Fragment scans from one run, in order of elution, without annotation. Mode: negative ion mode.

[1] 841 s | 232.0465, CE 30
232.047 : 100
87.005 : 5
101.021 : 4
102.004 : 4
86.008 : 2
187.873 : 2
99.924 : 2
103.000 : 2
212.996 : 2
187.043 : 2
188.987 : 2
204.988 : 1
190.991 : 1
115.919 : 1
100.025 : 1
200.019 : 1
214.038 : 1
192.990 : 1

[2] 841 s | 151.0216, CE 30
105.016 : 100
131.012 : 47
104.019 : 16
130.015 : 13
78.984 : 4
132.012 : 4
120.952 : 3
125.966 : 3

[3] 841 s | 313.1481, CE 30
313.147 : 100
272.996 : 4
292.984 : 4
252.990 : 2
282.046 : 2
209.002 : 2
199.006 : 1
244.983 : 1
228.990 : 1
77.882 : 1
172.094 : 1
62.939 : 1

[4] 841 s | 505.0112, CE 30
340.980 : 100
360.989 : 62
380.999 : 28
424.983 : 15
404.984 : 13
464.988 : 8
310.993 : 7
242.988 : 7
341.987 : 7
312.989 : 6
356.986 : 6

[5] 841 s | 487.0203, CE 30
322.991 : 100
342.999 : 51
302.989 : 19
316.987 : 18
363.004 : 16
366.985 : 16
266.988 : 14
426.992 : 13
386.985 : 12
466.992 : 12
446.993 : 9
339.001 : 7
340.981 : 7
300.993 : 6
68.000 : 6
412.159 : 6
60.016 : 6
234.767 : 6

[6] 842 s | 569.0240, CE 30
384.991 : 100
364.987 : 92
404.991 : 78
425.000 : 33
321.751 : 17
509.009 : 17
412.986 : 16
419.087 : 14
468.999 : 14
393.271 : 13
182.988 : 13
515.919 : 12
388.986 : 12
112.984 : 12
58.909 : 11
189.189 : 11

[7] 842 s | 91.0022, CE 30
71.284 : 100
52.080 : 42
51.572 : 37

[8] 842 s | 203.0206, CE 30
158.011 : 100
157.015 : 34
130.017 : 19
129.020 : 7

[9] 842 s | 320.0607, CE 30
175.019 : 100
254.987 : 93
174.024 : 92
302.051 : 88
278.983 : 63
188.040 : 60
189.036 : 54
288.034 : 46
298.992 : 44
301.057 : 39
232.982 : 33
260.996 : 31
258.999 : 30
131.012 : 28
290.987 : 26
130.017 : 26
236.997 : 25
204.988 : 24

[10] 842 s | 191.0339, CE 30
102.947 : 100
146.937 : 32
58.993 : 17
130.017 : 8
170.986 : 7
111.008 : 6
103.919 : 5
87.924 : 4
105.016 : 3

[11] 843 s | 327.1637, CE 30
327.161 : 100
242.985 : 9
306.980 : 5
266.986 : 5
286.993 : 4
278.984 : 2
238.992 : 2
255.234 : 1
211.002 : 1
179.011 : 1
253.234 : 1
234.944 : 1
214.162 : 1
177.053 : 1
51.984 : 1

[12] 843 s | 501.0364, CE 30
337.009 : 100
317.004 : 94
356.976 : 91
440.985 : 48
296.996 : 47
290.987 : 46
376.988 : 44
360.992 : 34
352.989 : 33
400.987 : 29
420.989 : 28
380.983 : 28
461.001 : 28
328.981 : 27
310.993 : 24
248.996 : 18
348.991 : 18
392.990 : 17

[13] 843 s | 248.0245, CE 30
202.019 : 100
174.024 : 74
203.015 : 63
218.031 : 49
175.019 : 47
219.026 : 35
228.990 : 21
220.028 : 18
201.021 : 16
217.036 : 16
184.002 : 15
173.027 : 15
130.017 : 14
103.001 : 12
131.012 : 11
176.997 : 9
226.992 : 9
102.004 : 7

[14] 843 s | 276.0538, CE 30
131.012 : 100
130.015 : 63
145.028 : 47
144.031 : 32
232.047 : 25
233.043 : 16
276.055 : 9
258.042 : 8
192.989 : 8
129.019 : 7
231.052 : 6
244.026 : 5
143.035 : 4
259.039 : 3

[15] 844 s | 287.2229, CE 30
287.224 : 100
266.986 : 25
226.995 : 7
246.999 : 7
225.151 : 7
182.988 : 6
206.987 : 5
243.160 : 4
70.937 : 4
116.995 : 4
202.993 : 3
144.031 : 3
267.992 : 3
269.211 : 2
149.081 : 2
170.986 : 2
223.000 : 2
212.020 : 2

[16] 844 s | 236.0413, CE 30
218.031 : 100
219.027 : 70
103.000 : 40
216.991 : 25
105.016 : 21
174.022 : 17
189.036 : 15
175.019 : 15
214.994 : 13
104.020 : 12
152.996 : 10
194.986 : 8
89.003 : 7
173.003 : 6
159.006 : 6
131.012 : 5
71.984 : 5
78.957 : 5

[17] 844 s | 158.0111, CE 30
130.017 : 100
131.012 : 95
158.011 : 26
114.987 : 13
129.019 : 12
102.987 : 10
113.060 : 6
70.948 : 6
86.993 : 5
92.995 : 5

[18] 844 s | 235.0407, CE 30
103.000 : 100
218.031 : 62
217.033 : 48
189.036 : 39
214.994 : 35
174.024 : 23
102.004 : 23
159.008 : 20
89.003 : 18
188.039 : 14
105.016 : 14
173.027 : 10
170.988 : 9
194.986 : 9
216.035 : 9
104.020 : 8
191.014 : 8
131.012 : 8

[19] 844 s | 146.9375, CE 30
71.451 : 100
113.270 : 37
99.955 : 36

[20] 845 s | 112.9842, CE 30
68.994 : 100
112.985 : 5
71.272 : 3

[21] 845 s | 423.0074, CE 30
298.991 : 100
278.988 : 66
382.987 : 42
402.990 : 42
362.991 : 41
342.985 : 33
314.989 : 19
319.004 : 18
316.982 : 17
230.985 : 14
92.994 : 12
341.987 : 12
266.984 : 12
302.989 : 12
218.120 : 10
322.991 : 10
190.991 : 9
216.775 : 9

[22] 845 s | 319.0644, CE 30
278.986 : 100
298.992 : 75
174.022 : 75
188.039 : 69
173.026 : 52
301.052 : 46
214.994 : 43
302.050 : 42
175.019 : 27
288.034 : 25
254.986 : 24
131.012 : 24
258.999 : 24
232.986 : 23
189.036 : 22
238.992 : 22
234.999 : 20
290.987 : 20

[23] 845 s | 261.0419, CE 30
130.017 : 100
131.012 : 62
129.020 : 28
218.031 : 26
217.033 : 18
261.040 : 11
243.031 : 10
244.026 : 9
219.027 : 3

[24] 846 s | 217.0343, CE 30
217.033 : 100
172.027 : 10
87.005 : 6
86.009 : 6
144.031 : 3
200.019 : 3
171.030 : 3
199.022 : 2
197.003 : 1
176.995 : 1
143.035 : 1
133.010 : 1

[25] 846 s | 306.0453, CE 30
175.019 : 100
174.022 : 94
288.034 : 67
96.958 : 38
131.012 : 26
287.040 : 25
289.033 : 23
266.986 : 20
262.038 : 18
130.015 : 16
173.026 : 14
263.035 : 9
244.026 : 8
261.044 : 7
264.992 : 7
244.983 : 7
246.999 : 4
154.991 : 3

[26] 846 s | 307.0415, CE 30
175.019 : 100
96.958 : 95
266.987 : 43
289.033 : 40
174.024 : 40
288.033 : 31
131.012 : 22
286.991 : 11
262.038 : 10
130.017 : 10
244.030 : 9
245.023 : 8
263.035 : 8
218.031 : 6
246.999 : 6

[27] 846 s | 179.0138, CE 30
133.009 : 100
132.012 : 44
179.013 : 16
103.001 : 11
92.995 : 10
158.987 : 9
150.952 : 9
89.004 : 8
135.044 : 6
72.951 : 6
130.992 : 5
143.864 : 5
74.048 : 5
70.074 : 4
53.966 : 4
104.018 : 4

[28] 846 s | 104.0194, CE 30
70.444 : 100
58.014 : 26
90.693 : 25
64.214 : 23

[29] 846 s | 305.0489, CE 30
174.024 : 100
287.040 : 51
288.034 : 49
175.019 : 47
173.027 : 38
264.987 : 19
244.983 : 17
262.039 : 16
130.015 : 13
131.012 : 13
261.043 : 12
286.042 : 11
243.030 : 10
284.993 : 8
244.029 : 8
181.008 : 6
220.983 : 5
129.020 : 5

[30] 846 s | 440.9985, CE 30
316.980 : 100
336.989 : 41
397.108 : 40
420.989 : 27
380.983 : 24
340.987 : 23
360.992 : 21
400.994 : 20
266.988 : 18
314.984 : 14
379.984 : 9
292.984 : 9
84.020 : 8
116.995 : 8
233.003 : 7
404.745 : 7
234.055 : 7

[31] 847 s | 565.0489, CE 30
341.002 : 100
361.006 : 73
381.012 : 69
352.983 : 37
400.979 : 34
320.997 : 32
372.986 : 26
291.005 : 24
404.984 : 21
242.988 : 20
420.989 : 20
193.056 : 18
112.007 : 17
519.719 : 17
86.082 : 16
78.097 : 15

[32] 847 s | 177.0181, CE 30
92.995 : 100
113.001 : 88
132.012 : 77
131.013 : 63
177.017 : 58
70.983 : 17
130.017 : 14
141.867 : 14
147.008 : 12
156.991 : 11
146.011 : 10
156.110 : 9
147.963 : 9
173.937 : 8
62.987 : 7

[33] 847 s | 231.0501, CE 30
231.052 : 100
210.999 : 7
87.005 : 6
86.008 : 5
190.991 : 4
99.924 : 4
187.871 : 4
115.919 : 3
101.021 : 3
182.988 : 2
100.025 : 2
59.012 : 2
213.040 : 2
185.872 : 2
140.995 : 2
200.019 : 2
130.015 : 2
142.991 : 2

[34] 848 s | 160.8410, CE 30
160.840 : 100
132.980 : 8
116.927 : 8
99.043 : 5
131.983 : 3
57.033 : 3
71.965 : 2
142.923 : 2
120.989 : 2
105.016 : 1
101.023 : 1
66.064 : 1
158.934 : 1
87.007 : 1
130.017 : 1

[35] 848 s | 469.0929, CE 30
381.110 : 100
425.108 : 44
382.116 : 12
305.005 : 10
426.106 : 8
325.012 : 8
344.982 : 6
284.993 : 5
388.986 : 4
428.983 : 4
448.998 : 3
340.981 : 3

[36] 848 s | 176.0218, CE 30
146.959 : 100
113.001 : 18
92.995 : 16
118.965 : 15
176.021 : 14
130.016 : 14
160.976 : 13
131.013 : 13
154.991 : 7
147.963 : 6
146.011 : 3

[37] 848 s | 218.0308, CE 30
218.031 : 100
173.024 : 6
172.027 : 6
87.005 : 5
86.008 : 2
144.031 : 2
200.020 : 2
145.029 : 2
201.016 : 1
130.017 : 1
89.004 : 1
131.012 : 1
198.982 : 1

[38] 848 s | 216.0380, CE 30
216.038 : 100
86.008 : 11
171.030 : 6
199.022 : 6
85.012 : 4
87.005 : 4
197.003 : 3
143.035 : 3
152.996 : 3
71.889 : 2
130.015 : 2
171.138 : 2
194.986 : 1
198.027 : 1
176.997 : 1
153.127 : 1
133.009 : 1
125.112 : 1

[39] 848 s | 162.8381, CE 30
162.838 : 100
118.992 : 20
142.991 : 6
92.994 : 4
131.012 : 3
89.004 : 3
130.017 : 2
145.027 : 2
144.033 : 2
133.010 : 2

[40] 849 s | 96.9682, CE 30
78.957 : 100
79.956 : 5

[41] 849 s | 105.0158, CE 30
71.326 : 100
70.261 : 67
98.834 : 62
55.786 : 57
59.332 : 56
86.861 : 53

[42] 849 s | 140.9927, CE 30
69.658 : 100
59.331 : 15
107.279 : 13
126.483 : 13
65.803 : 12

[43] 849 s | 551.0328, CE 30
346.996 : 100
366.999 : 86
387.006 : 62
340.987 : 37
326.987 : 35
430.996 : 24
407.017 : 20
490.975 : 19
470.990 : 19
411.003 : 17
390.988 : 17
399.695 : 14
266.988 : 13
450.999 : 13
548.399 : 12
137.089 : 12
62.019 : 10
180.992 : 10

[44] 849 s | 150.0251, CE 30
105.016 : 100
104.020 : 56
131.012 : 54
130.017 : 30
129.020 : 5
122.951 : 5
103.000 : 4
58.993 : 4
75.083 : 4
107.954 : 3

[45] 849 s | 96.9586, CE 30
96.958 : 100
78.957 : 76
79.956 : 5

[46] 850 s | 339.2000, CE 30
339.203 : 100
298.991 : 9
278.981 : 6
318.982 : 4
74.023 : 4
254.986 : 3
290.987 : 2
232.982 : 2
258.999 : 1
271.001 : 1
272.996 : 1
264.192 : 1
310.993 : 1
55.951 : 1
61.091 : 1

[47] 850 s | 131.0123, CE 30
69.946 : 100
116.472 : 17
69.450 : 16
115.564 : 15
92.262 : 15
69.087 : 14

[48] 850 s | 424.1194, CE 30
424.120 : 100
381.111 : 11
364.981 : 2
298.992 : 2
278.984 : 2
404.992 : 2
384.993 : 1
383.992 : 1
112.985 : 1
248.996 : 1
314.984 : 1
283.869 : 1
334.994 : 1
224.898 : 1
388.122 : 1
223.897 : 1
148.946 : 1
323.008 : 1

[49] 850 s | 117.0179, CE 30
73.028 : 100
99.924 : 48
84.009 : 21

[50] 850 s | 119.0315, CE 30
81.094 : 100
96.047 : 91
83.084 : 91
52.913 : 88
72.106 : 86
88.994 : 84
101.108 : 81
56.035 : 80
50.951 : 79
60.021 : 79
79.050 : 75
99.883 : 73
57.012 : 70
70.882 : 69
78.908 : 67

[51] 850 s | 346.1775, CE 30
346.176 : 100
306.975 : 12
326.981 : 10
328.050 : 9
78.957 : 8
314.032 : 7
85.003 : 6
302.050 : 6
303.104 : 3
278.984 : 3
329.044 : 3
200.019 : 3
96.968 : 2
216.035 : 2
267.261 : 2
260.996 : 2
290.352 : 2

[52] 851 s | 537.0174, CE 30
372.993 : 100
352.981 : 83
392.996 : 44
413.002 : 18
436.998 : 14
416.979 : 14
388.986 : 12
366.979 : 12
254.986 : 11
449.143 : 11
391.987 : 11
384.986 : 11
350.997 : 11
230.985 : 10
213.014 : 10
220.983 : 10
223.852 : 9
77.031 : 9

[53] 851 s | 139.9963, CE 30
113.014 : 100
67.397 : 99
96.929 : 93
86.479 : 88
70.366 : 82

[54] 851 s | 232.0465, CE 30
232.047 : 100
87.005 : 6
102.004 : 4
86.008 : 3
101.021 : 3
187.871 : 2
115.919 : 2
99.924 : 2
187.043 : 2
210.999 : 2
204.988 : 1
100.025 : 1
214.035 : 1
166.992 : 1
103.000 : 1
144.922 : 1
215.033 : 1
190.994 : 1

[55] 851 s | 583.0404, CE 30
379.001 : 100
399.005 : 81
358.996 : 76
419.014 : 41
352.983 : 27
390.980 : 22
338.984 : 20
372.986 : 15
349.010 : 14
502.986 : 14
394.992 : 13
255.156 : 13
186.999 : 11

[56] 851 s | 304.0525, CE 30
174.022 : 100
173.027 : 86
287.040 : 54
286.041 : 50
264.991 : 27
130.015 : 19
175.019 : 17
261.040 : 16
244.983 : 15
243.031 : 14
282.982 : 13
216.990 : 13
129.020 : 12
260.046 : 11
220.983 : 10
284.998 : 9
181.008 : 8
262.039 : 8

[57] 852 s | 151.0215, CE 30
105.016 : 100
131.012 : 48
104.020 : 19
130.017 : 14
122.951 : 4
151.019 : 4
87.106 : 3

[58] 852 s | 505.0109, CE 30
340.981 : 100
360.989 : 62
380.995 : 26
404.984 : 18
424.991 : 18
384.993 : 17
484.994 : 8
338.989 : 8
378.988 : 8
464.988 : 8
444.983 : 7
358.997 : 7
146.986 : 7
396.988 : 6
389.008 : 6
356.992 : 6
92.905 : 5
112.073 : 5

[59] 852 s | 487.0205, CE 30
322.991 : 100
343.003 : 50
363.004 : 27
302.989 : 22
316.982 : 21
446.993 : 21
406.994 : 20
386.993 : 17
426.984 : 15
378.981 : 15
366.979 : 13
466.992 : 12
370.992 : 9
318.982 : 9
92.082 : 7

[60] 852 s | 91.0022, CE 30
61.418 : 100
64.494 : 99
56.219 : 94
65.589 : 92

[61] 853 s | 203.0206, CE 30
158.011 : 100
157.015 : 36
130.017 : 18
129.020 : 8

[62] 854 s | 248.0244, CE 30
202.020 : 100
174.024 : 77
203.014 : 65
175.019 : 54
218.031 : 50
219.026 : 36
217.035 : 24
228.990 : 21
173.027 : 20
103.000 : 20
201.022 : 20
131.012 : 13
184.002 : 13
220.029 : 12
130.017 : 11
206.987 : 11
102.004 : 10
226.995 : 9

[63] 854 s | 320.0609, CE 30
175.019 : 100
302.051 : 88
174.022 : 87
189.036 : 54
188.038 : 52
298.992 : 51
278.982 : 48
131.012 : 47
254.986 : 44
300.993 : 35
303.049 : 31
288.034 : 29
214.991 : 28
258.999 : 27
290.987 : 26
232.986 : 25
260.996 : 25
240.988 : 25

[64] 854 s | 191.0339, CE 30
102.947 : 100
146.937 : 31
58.993 : 13
130.017 : 9
170.986 : 6
111.007 : 5
103.919 : 5
87.924 : 4
105.016 : 4
129.020 : 3

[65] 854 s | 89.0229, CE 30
89.023 : 100
83.953 : 12
54.743 : 11
77.010 : 11
50.745 : 9

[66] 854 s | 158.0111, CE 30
130.017 : 100
131.012 : 91
158.011 : 26
114.988 : 13
102.988 : 9
129.020 : 8
92.995 : 4
113.059 : 4
148.026 : 4
105.016 : 3
97.064 : 3

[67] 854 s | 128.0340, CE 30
128.034 : 100
70.947 : 85
69.249 : 27
90.719 : 27
77.928 : 26

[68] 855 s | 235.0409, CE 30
103.000 : 100
218.031 : 73
217.033 : 61
189.036 : 49
214.995 : 41
102.003 : 27
194.986 : 20
188.039 : 19
174.022 : 17
159.008 : 16
89.003 : 16
131.012 : 11
151.000 : 11
145.027 : 10
105.016 : 9
191.014 : 9
216.038 : 7
158.011 : 6

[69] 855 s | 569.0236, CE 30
384.992 : 100
364.986 : 99
404.992 : 81
425.000 : 46
448.989 : 30
408.987 : 18
508.998 : 15
112.984 : 14
468.999 : 14
400.987 : 14
382.987 : 13
389.001 : 12
365.987 : 12
347.985 : 12
445.009 : 12
81.010 : 12
109.931 : 11
105.146 : 11

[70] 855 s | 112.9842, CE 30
68.994 : 100

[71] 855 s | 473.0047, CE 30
328.980 : 100
348.991 : 68
392.974 : 44
452.995 : 30
412.986 : 28
432.997 : 25
352.983 : 19
369.001 : 17
364.986 : 11
372.993 : 9
241.006 : 8
455.198 : 8
78.872 : 8
56.988 : 7

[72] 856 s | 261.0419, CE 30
130.017 : 100
131.012 : 58
218.031 : 26
129.020 : 25
217.033 : 17
243.031 : 11
261.040 : 10
244.026 : 8
219.026 : 3

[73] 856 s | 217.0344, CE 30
217.033 : 100
172.027 : 11
86.008 : 6
87.005 : 6
144.032 : 4
171.029 : 3
200.019 : 2
199.021 : 2
143.035 : 1
197.003 : 1
131.012 : 1
130.015 : 1
152.996 : 1
85.012 : 1
133.009 : 1
174.022 : 1

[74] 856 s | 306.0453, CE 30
175.019 : 100
174.024 : 92
288.034 : 63
96.958 : 43
266.987 : 26
287.040 : 24
262.038 : 22
131.012 : 21
289.032 : 17
130.017 : 15
173.027 : 14
244.026 : 14
263.035 : 9
264.988 : 9
245.023 : 8
261.044 : 6
243.031 : 5
216.990 : 5

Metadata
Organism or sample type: Homo sapiens
MS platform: Agilent 6545 QTOF
Sample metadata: extract: 80% methanol; material: breast cancer cells; genotype: KDM2B knockdown (shKDM2B); strain: MDA-MB-231; chromatography: Reversed phase; Agilent InfityLab Poroshell 120 SB-C18 (100 x 2.1mm, 2.7um)
Project: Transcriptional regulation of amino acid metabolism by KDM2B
